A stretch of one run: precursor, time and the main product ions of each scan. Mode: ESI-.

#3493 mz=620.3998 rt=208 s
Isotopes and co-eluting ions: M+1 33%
peak_mz = 168.0306, y = 100

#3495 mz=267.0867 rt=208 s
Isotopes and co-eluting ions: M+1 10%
peak_mz = 92.0275, y = 3
peak_mz = 108.0202, y = 4
peak_mz = 135.0333, y = 100

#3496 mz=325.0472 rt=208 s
peak_mz = 108.0216, y = 4
peak_mz = 135.0300, y = 100
peak_mz = 267.0717, y = 36

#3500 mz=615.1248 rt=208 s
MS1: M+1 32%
peak_mz = 78.9177, y = 7
peak_mz = 152.9848, y = 8
peak_mz = 168.0377, y = 17
peak_mz = 183.0259, y = 8
peak_mz = 267.0809, y = 25
peak_mz = 269.0642, y = 8
peak_mz = 325.0285, y = 100
peak_mz = 347.0041, y = 8
peak_mz = 348.0258, y = 8
peak_mz = 451.0841, y = 8
peak_mz = 455.2094, y = 8
peak_mz = 512.0145, y = 8
peak_mz = 538.2193, y = 8
peak_mz = 549.3118, y = 8
peak_mz = 555.3657, y = 8
peak_mz = 557.1289, y = 45
peak_mz = 579.1043, y = 25
peak_mz = 597.2661, y = 17

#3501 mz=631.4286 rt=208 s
peak_mz = 61.9887, y = 67
peak_mz = 88.9676, y = 29
peak_mz = 120.0084, y = 29
peak_mz = 122.9683, y = 29
peak_mz = 132.0856, y = 29
peak_mz = 152.9901, y = 33
peak_mz = 267.0832, y = 67
peak_mz = 325.0335, y = 100
peak_mz = 326.0224, y = 67
peak_mz = 363.1162, y = 33
peak_mz = 424.1819, y = 33
peak_mz = 438.9888, y = 33
peak_mz = 557.1322, y = 67
peak_mz = 571.2180, y = 33
peak_mz = 587.3035, y = 33
peak_mz = 595.4164, y = 67
peak_mz = 615.0738, y = 33
peak_mz = 615.2969, y = 33

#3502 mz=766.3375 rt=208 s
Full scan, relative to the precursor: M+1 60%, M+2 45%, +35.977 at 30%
peak_mz = 168.0304, y = 11
peak_mz = 200.0592, y = 26
peak_mz = 242.0632, y = 26
peak_mz = 267.0694, y = 13
peak_mz = 378.9946, y = 11
peak_mz = 386.2929, y = 11
peak_mz = 405.2577, y = 11
peak_mz = 461.2378, y = 13
peak_mz = 498.0058, y = 13
peak_mz = 498.1657, y = 26
peak_mz = 505.2322, y = 26
peak_mz = 631.3763, y = 13
peak_mz = 642.2955, y = 13
peak_mz = 703.2617, y = 13
peak_mz = 704.3205, y = 26
peak_mz = 706.0856, y = 13
peak_mz = 730.2209, y = 13
peak_mz = 748.2935, y = 100

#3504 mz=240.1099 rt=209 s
peak_mz = 40.0208, y = 43
peak_mz = 59.0201, y = 43
peak_mz = 61.9899, y = 100
peak_mz = 70.0310, y = 43
peak_mz = 74.0248, y = 50
peak_mz = 74.9879, y = 43
peak_mz = 75.9867, y = 43
peak_mz = 78.9889, y = 43
peak_mz = 95.9827, y = 43
peak_mz = 107.0205, y = 43
peak_mz = 111.0025, y = 43
peak_mz = 113.0402, y = 43
peak_mz = 123.0135, y = 43
peak_mz = 125.0701, y = 43
peak_mz = 136.0132, y = 43
peak_mz = 139.9851, y = 43
peak_mz = 159.0757, y = 43
peak_mz = 224.0457, y = 50

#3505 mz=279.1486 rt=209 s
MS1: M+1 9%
peak_mz = 42.0005, y = 21
peak_mz = 44.0150, y = 21
peak_mz = 61.9887, y = 100
peak_mz = 78.9202, y = 25
peak_mz = 80.9151, y = 21
peak_mz = 92.0127, y = 21
peak_mz = 95.0228, y = 21
peak_mz = 97.0029, y = 21
peak_mz = 101.0201, y = 21
peak_mz = 115.0858, y = 100
peak_mz = 119.0497, y = 50
peak_mz = 122.9746, y = 21
peak_mz = 136.0542, y = 25
peak_mz = 139.0638, y = 21
peak_mz = 140.0067, y = 21
peak_mz = 141.0011, y = 21
peak_mz = 235.1410, y = 25
peak_mz = 241.1218, y = 25

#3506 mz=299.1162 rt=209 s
peak_mz = 40.0217, y = 5
peak_mz = 59.0125, y = 100
peak_mz = 61.9887, y = 11
peak_mz = 78.0388, y = 5
peak_mz = 83.0476, y = 5
peak_mz = 102.0524, y = 11
peak_mz = 115.0497, y = 5
peak_mz = 116.0315, y = 26
peak_mz = 121.9979, y = 11
peak_mz = 130.0985, y = 5
peak_mz = 140.0050, y = 5
peak_mz = 145.1005, y = 5
peak_mz = 157.0598, y = 5
peak_mz = 173.0107, y = 26
peak_mz = 213.1611, y = 11
peak_mz = 217.0027, y = 21
peak_mz = 223.0288, y = 49
peak_mz = 263.1248, y = 16

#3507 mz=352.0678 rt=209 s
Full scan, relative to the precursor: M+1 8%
peak_mz = 42.0051, y = 8
peak_mz = 59.0125, y = 7
peak_mz = 61.9921, y = 16
peak_mz = 80.9126, y = 7
peak_mz = 84.0135, y = 16
peak_mz = 96.9710, y = 7
peak_mz = 112.0190, y = 7
peak_mz = 124.0115, y = 7
peak_mz = 124.9696, y = 7
peak_mz = 129.0635, y = 7
peak_mz = 130.0905, y = 16
peak_mz = 135.0284, y = 71
peak_mz = 136.0296, y = 7
peak_mz = 158.0123, y = 16
peak_mz = 235.1216, y = 8
peak_mz = 263.0906, y = 8
peak_mz = 267.0740, y = 100
peak_mz = 314.2031, y = 8

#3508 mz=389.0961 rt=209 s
peak_mz = 59.0125, y = 67
peak_mz = 61.9910, y = 67
peak_mz = 78.9851, y = 29
peak_mz = 96.9600, y = 29
peak_mz = 100.0043, y = 29
peak_mz = 103.0371, y = 29
peak_mz = 120.9632, y = 33
peak_mz = 122.9761, y = 67
peak_mz = 124.0037, y = 33
peak_mz = 135.0284, y = 33
peak_mz = 140.0017, y = 67
peak_mz = 168.0395, y = 100
peak_mz = 172.0951, y = 67
peak_mz = 224.9996, y = 33
peak_mz = 244.0745, y = 33
peak_mz = 255.9594, y = 33
peak_mz = 267.0832, y = 33
peak_mz = 267.2416, y = 67

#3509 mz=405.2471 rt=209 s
peak_mz = 59.0147, y = 25
peak_mz = 61.9887, y = 50
peak_mz = 77.0364, y = 21
peak_mz = 99.0257, y = 21
peak_mz = 114.9306, y = 21
peak_mz = 117.0191, y = 25
peak_mz = 127.0487, y = 25
peak_mz = 135.0333, y = 50
peak_mz = 140.9794, y = 25
peak_mz = 145.0565, y = 25
peak_mz = 168.0249, y = 25
peak_mz = 243.1643, y = 25
peak_mz = 267.0717, y = 100
peak_mz = 267.2233, y = 25
peak_mz = 268.0762, y = 100
peak_mz = 315.1953, y = 50
peak_mz = 371.0346, y = 25
peak_mz = 389.1930, y = 25

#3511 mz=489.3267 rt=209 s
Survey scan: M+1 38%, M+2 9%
peak_mz = 59.0136, y = 43
peak_mz = 61.9887, y = 50
peak_mz = 74.9940, y = 43
peak_mz = 96.0199, y = 43
peak_mz = 122.9683, y = 50
peak_mz = 136.9803, y = 43
peak_mz = 137.1514, y = 43
peak_mz = 139.0423, y = 43
peak_mz = 141.0629, y = 43
peak_mz = 143.1082, y = 43
peak_mz = 155.9680, y = 43
peak_mz = 172.0508, y = 43
peak_mz = 174.9923, y = 43
peak_mz = 187.1056, y = 50
peak_mz = 267.0832, y = 100
peak_mz = 367.2061, y = 50
peak_mz = 426.2857, y = 100
peak_mz = 451.3259, y = 50

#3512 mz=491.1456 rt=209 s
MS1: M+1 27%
peak_mz = 59.0158, y = 25
peak_mz = 61.9876, y = 25
peak_mz = 68.9952, y = 21
peak_mz = 78.9564, y = 25
peak_mz = 80.9113, y = 21
peak_mz = 109.0685, y = 21
peak_mz = 111.0025, y = 21
peak_mz = 122.9761, y = 25
peak_mz = 140.0017, y = 25
peak_mz = 140.9828, y = 25
peak_mz = 152.9935, y = 50
peak_mz = 171.0091, y = 100
peak_mz = 217.0193, y = 25
peak_mz = 267.0694, y = 50
peak_mz = 342.9870, y = 25
peak_mz = 349.0464, y = 100
peak_mz = 428.3047, y = 25
peak_mz = 489.3039, y = 25

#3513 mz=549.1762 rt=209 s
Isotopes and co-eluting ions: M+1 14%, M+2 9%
peak_mz = 59.0147, y = 29
peak_mz = 122.9699, y = 33
peak_mz = 126.0622, y = 29
peak_mz = 139.0754, y = 29
peak_mz = 140.0034, y = 100
peak_mz = 183.0240, y = 29
peak_mz = 198.0903, y = 29
peak_mz = 232.9996, y = 67
peak_mz = 267.0671, y = 33
peak_mz = 349.0490, y = 33
peak_mz = 365.0415, y = 33
peak_mz = 392.0482, y = 67
peak_mz = 412.0529, y = 33
peak_mz = 445.0959, y = 67
peak_mz = 491.0961, y = 33
peak_mz = 505.2164, y = 33
peak_mz = 531.0157, y = 33
peak_mz = 547.4689, y = 33

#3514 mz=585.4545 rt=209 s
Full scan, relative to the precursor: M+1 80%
peak_mz = 61.9910, y = 100
peak_mz = 78.9614, y = 43
peak_mz = 122.9746, y = 50
peak_mz = 132.8701, y = 43
peak_mz = 140.0000, y = 43
peak_mz = 145.0920, y = 43
peak_mz = 154.0487, y = 43
peak_mz = 157.0158, y = 43
peak_mz = 183.0145, y = 43
peak_mz = 184.0731, y = 100
peak_mz = 267.0694, y = 50
peak_mz = 316.0092, y = 50
peak_mz = 368.2166, y = 50
peak_mz = 405.0229, y = 50
peak_mz = 523.2978, y = 50
peak_mz = 541.4322, y = 100
peak_mz = 549.1768, y = 50
peak_mz = 567.2515, y = 50

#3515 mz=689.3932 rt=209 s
peak_mz = 61.9899, y = 20
peak_mz = 103.0200, y = 17
peak_mz = 122.9777, y = 17
peak_mz = 124.0115, y = 17
peak_mz = 124.9774, y = 17
peak_mz = 168.0395, y = 17
peak_mz = 182.0026, y = 17
peak_mz = 186.1246, y = 17
peak_mz = 220.0169, y = 17
peak_mz = 237.0952, y = 17
peak_mz = 255.2450, y = 17
peak_mz = 267.0717, y = 17
peak_mz = 268.0785, y = 17
peak_mz = 269.0665, y = 17
peak_mz = 585.4251, y = 20
peak_mz = 626.3580, y = 100
peak_mz = 653.2220, y = 20
peak_mz = 653.3441, y = 20

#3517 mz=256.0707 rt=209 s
peak_mz = 59.0169, y = 100
peak_mz = 61.9854, y = 100
peak_mz = 78.9876, y = 86
peak_mz = 79.9585, y = 86
peak_mz = 89.0233, y = 86
peak_mz = 100.0338, y = 100
peak_mz = 101.0173, y = 100
peak_mz = 110.0481, y = 86
peak_mz = 123.0323, y = 86
peak_mz = 135.0333, y = 86
peak_mz = 196.0840, y = 86
peak_mz = 208.0140, y = 86
peak_mz = 213.0832, y = 86
peak_mz = 219.8419, y = 100
peak_mz = 228.9481, y = 100
peak_mz = 241.0913, y = 86

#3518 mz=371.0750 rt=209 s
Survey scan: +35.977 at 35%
peak_mz = 42.0042, y = 29
peak_mz = 59.0169, y = 100
peak_mz = 61.9921, y = 33
peak_mz = 73.0295, y = 29
peak_mz = 74.0260, y = 29
peak_mz = 79.9548, y = 29
peak_mz = 85.0277, y = 29
peak_mz = 88.0395, y = 29
peak_mz = 103.0043, y = 29
peak_mz = 110.9996, y = 67
peak_mz = 114.0345, y = 29
peak_mz = 122.9824, y = 33
peak_mz = 131.0363, y = 29
peak_mz = 139.0373, y = 29
peak_mz = 157.0141, y = 33
peak_mz = 223.0204, y = 33
peak_mz = 248.9685, y = 33
peak_mz = 327.0916, y = 33

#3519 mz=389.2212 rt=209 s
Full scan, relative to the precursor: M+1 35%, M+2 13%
peak_mz = 57.0376, y = 29
peak_mz = 57.9797, y = 29
peak_mz = 59.0126, y = 100
peak_mz = 61.9888, y = 100
peak_mz = 73.0331, y = 29
peak_mz = 74.9198, y = 29
peak_mz = 79.9548, y = 29
peak_mz = 96.9572, y = 33
peak_mz = 113.0686, y = 29
peak_mz = 122.9762, y = 33
peak_mz = 124.9664, y = 29
peak_mz = 127.0313, y = 29
peak_mz = 168.0341, y = 33
peak_mz = 172.0951, y = 67
peak_mz = 223.0183, y = 33
peak_mz = 244.0834, y = 33
peak_mz = 267.2325, y = 67
peak_mz = 315.0457, y = 33

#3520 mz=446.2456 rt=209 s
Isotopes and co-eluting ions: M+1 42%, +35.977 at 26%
peak_mz = 61.9899, y = 100
peak_mz = 79.9573, y = 17
peak_mz = 80.9215, y = 15
peak_mz = 122.9730, y = 35
peak_mz = 132.0001, y = 15
peak_mz = 140.0051, y = 17
peak_mz = 147.0657, y = 15
peak_mz = 149.0149, y = 15
peak_mz = 164.0575, y = 15
peak_mz = 173.0218, y = 15
peak_mz = 180.9709, y = 15
peak_mz = 187.0979, y = 15
peak_mz = 267.0626, y = 17
peak_mz = 267.2394, y = 17
peak_mz = 326.2052, y = 17
peak_mz = 389.0406, y = 17
peak_mz = 389.2125, y = 35
peak_mz = 402.1265, y = 17

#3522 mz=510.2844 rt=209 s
peak_mz = 61.9865, y = 28
peak_mz = 74.0357, y = 12
peak_mz = 79.9548, y = 14
peak_mz = 96.9614, y = 14
peak_mz = 97.9936, y = 12
peak_mz = 113.0268, y = 12
peak_mz = 122.9746, y = 28
peak_mz = 124.9712, y = 12
peak_mz = 140.0001, y = 100
peak_mz = 167.0736, y = 12
peak_mz = 181.1127, y = 12
peak_mz = 182.9861, y = 12
peak_mz = 210.0763, y = 14
peak_mz = 222.0372, y = 12
peak_mz = 242.1267, y = 14
peak_mz = 428.0285, y = 14
peak_mz = 432.0764, y = 14
peak_mz = 466.2342, y = 14

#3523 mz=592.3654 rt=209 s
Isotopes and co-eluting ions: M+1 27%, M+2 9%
peak_mz = 61.9910, y = 4
peak_mz = 79.9535, y = 5
peak_mz = 96.9558, y = 5
peak_mz = 118.9853, y = 4
peak_mz = 122.9762, y = 5
peak_mz = 123.9740, y = 4
peak_mz = 124.9743, y = 4
peak_mz = 128.0327, y = 4
peak_mz = 139.8388, y = 4
peak_mz = 140.0001, y = 100
peak_mz = 152.9936, y = 4
peak_mz = 183.0165, y = 4
peak_mz = 200.0434, y = 4
peak_mz = 244.0197, y = 4
peak_mz = 258.0547, y = 4
peak_mz = 267.0648, y = 4
peak_mz = 269.0735, y = 4
peak_mz = 574.1001, y = 5

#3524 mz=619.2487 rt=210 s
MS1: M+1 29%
peak_mz = 61.9921, y = 25
peak_mz = 137.9887, y = 21
peak_mz = 140.0034, y = 50
peak_mz = 151.9992, y = 21
peak_mz = 152.9988, y = 21
peak_mz = 210.9510, y = 21
peak_mz = 268.0740, y = 21
peak_mz = 293.0085, y = 21
peak_mz = 295.0158, y = 21
peak_mz = 299.0872, y = 21
peak_mz = 319.8480, y = 21
peak_mz = 326.9976, y = 21
peak_mz = 351.0657, y = 25
peak_mz = 472.2219, y = 75
peak_mz = 482.0293, y = 25
peak_mz = 499.1920, y = 50
peak_mz = 531.2360, y = 100
peak_mz = 575.2186, y = 25

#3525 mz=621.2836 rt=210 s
peak_mz = 122.9793, y = 50
peak_mz = 126.8999, y = 43
peak_mz = 137.9838, y = 43
peak_mz = 140.0084, y = 43
peak_mz = 141.0145, y = 43
peak_mz = 168.0323, y = 100
peak_mz = 169.0320, y = 43
peak_mz = 183.0146, y = 100
peak_mz = 184.0217, y = 43
peak_mz = 201.0942, y = 43
peak_mz = 215.0488, y = 43
peak_mz = 247.0519, y = 43
peak_mz = 267.0855, y = 43
peak_mz = 352.0354, y = 50
peak_mz = 401.0141, y = 50
peak_mz = 472.2281, y = 50
peak_mz = 501.1752, y = 50
peak_mz = 560.2114, y = 50

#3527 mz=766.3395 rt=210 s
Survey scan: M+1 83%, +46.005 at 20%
peak_mz = 171.0055, y = 21
peak_mz = 200.0414, y = 25
peak_mz = 242.0655, y = 25
peak_mz = 243.0591, y = 21
peak_mz = 267.0534, y = 25
peak_mz = 316.0342, y = 21
peak_mz = 352.0406, y = 21
peak_mz = 461.2258, y = 25
peak_mz = 503.2411, y = 25
peak_mz = 505.1913, y = 25
peak_mz = 534.1779, y = 25
peak_mz = 595.0668, y = 25
peak_mz = 633.0902, y = 25
peak_mz = 655.0876, y = 25
peak_mz = 678.2655, y = 25
peak_mz = 704.3243, y = 25
peak_mz = 730.2781, y = 25
peak_mz = 748.2898, y = 100

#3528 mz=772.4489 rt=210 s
peak_mz = 119.9730, y = 43
peak_mz = 200.0155, y = 43
peak_mz = 238.1264, y = 43
peak_mz = 267.0786, y = 50
peak_mz = 327.0204, y = 43
peak_mz = 327.2289, y = 43
peak_mz = 350.0633, y = 43
peak_mz = 380.7586, y = 43
peak_mz = 381.9578, y = 43
peak_mz = 458.0894, y = 43
peak_mz = 461.2288, y = 43
peak_mz = 479.0349, y = 43
peak_mz = 504.1211, y = 43
peak_mz = 512.9882, y = 43
peak_mz = 519.9952, y = 43
peak_mz = 653.0354, y = 50
peak_mz = 728.3766, y = 100
peak_mz = 748.2513, y = 50

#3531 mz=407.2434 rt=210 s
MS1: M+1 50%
peak_mz = 57.0376, y = 43
peak_mz = 59.0169, y = 50
peak_mz = 61.0552, y = 43
peak_mz = 61.9910, y = 43
peak_mz = 78.9277, y = 50
peak_mz = 79.9598, y = 43
peak_mz = 80.9645, y = 43
peak_mz = 84.0457, y = 43
peak_mz = 94.0281, y = 43
peak_mz = 94.9790, y = 43
peak_mz = 96.9586, y = 43
peak_mz = 98.0215, y = 43
peak_mz = 150.9977, y = 50
peak_mz = 169.0685, y = 50
peak_mz = 243.0241, y = 50
peak_mz = 267.0671, y = 100
peak_mz = 325.0235, y = 50
peak_mz = 387.1940, y = 50

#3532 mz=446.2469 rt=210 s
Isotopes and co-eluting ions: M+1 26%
peak_mz = 41.9996, y = 21
peak_mz = 61.9899, y = 100
peak_mz = 100.0394, y = 21
peak_mz = 112.9954, y = 21
peak_mz = 122.9855, y = 25
peak_mz = 124.0116, y = 21
peak_mz = 135.9215, y = 21
peak_mz = 140.0100, y = 25
peak_mz = 150.0546, y = 21
peak_mz = 155.9962, y = 21
peak_mz = 163.0906, y = 21
peak_mz = 170.9154, y = 21
peak_mz = 174.0734, y = 21
peak_mz = 177.9850, y = 21
peak_mz = 183.0222, y = 21
peak_mz = 190.0272, y = 21
peak_mz = 267.0832, y = 25
peak_mz = 268.0717, y = 25

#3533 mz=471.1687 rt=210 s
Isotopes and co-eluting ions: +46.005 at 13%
peak_mz = 61.9877, y = 100
peak_mz = 85.0303, y = 9
peak_mz = 122.9762, y = 11
peak_mz = 127.9198, y = 9
peak_mz = 135.0268, y = 22
peak_mz = 137.1004, y = 9
peak_mz = 152.0286, y = 9
peak_mz = 152.9884, y = 9
peak_mz = 154.9956, y = 9
peak_mz = 161.0511, y = 9
peak_mz = 171.0625, y = 9
peak_mz = 181.0068, y = 9
peak_mz = 188.0950, y = 9
peak_mz = 203.0119, y = 11
peak_mz = 204.0263, y = 9
peak_mz = 208.0181, y = 9
peak_mz = 229.1566, y = 9
peak_mz = 335.0951, y = 11

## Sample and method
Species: Haliotis discus hannai
Mass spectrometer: ABI Sciex 5600 TripleTOF
Acclimation: 30 °C for 62 days
Treatment: 31 °C acute heat for 3 hours
Material: hepatopancreas
Method: negative ion mode, HILIC
Sample: chromatography: HILIC; Acquity UPLC BEH Amide (100 x 2.1mm, 1.7µm); heat exposure: group H exposure to 31°C for 3hours
Study: Metabolomics Adaptation of Juvenile Pacific Abalone Haliotis discus hannai to Heat Stress
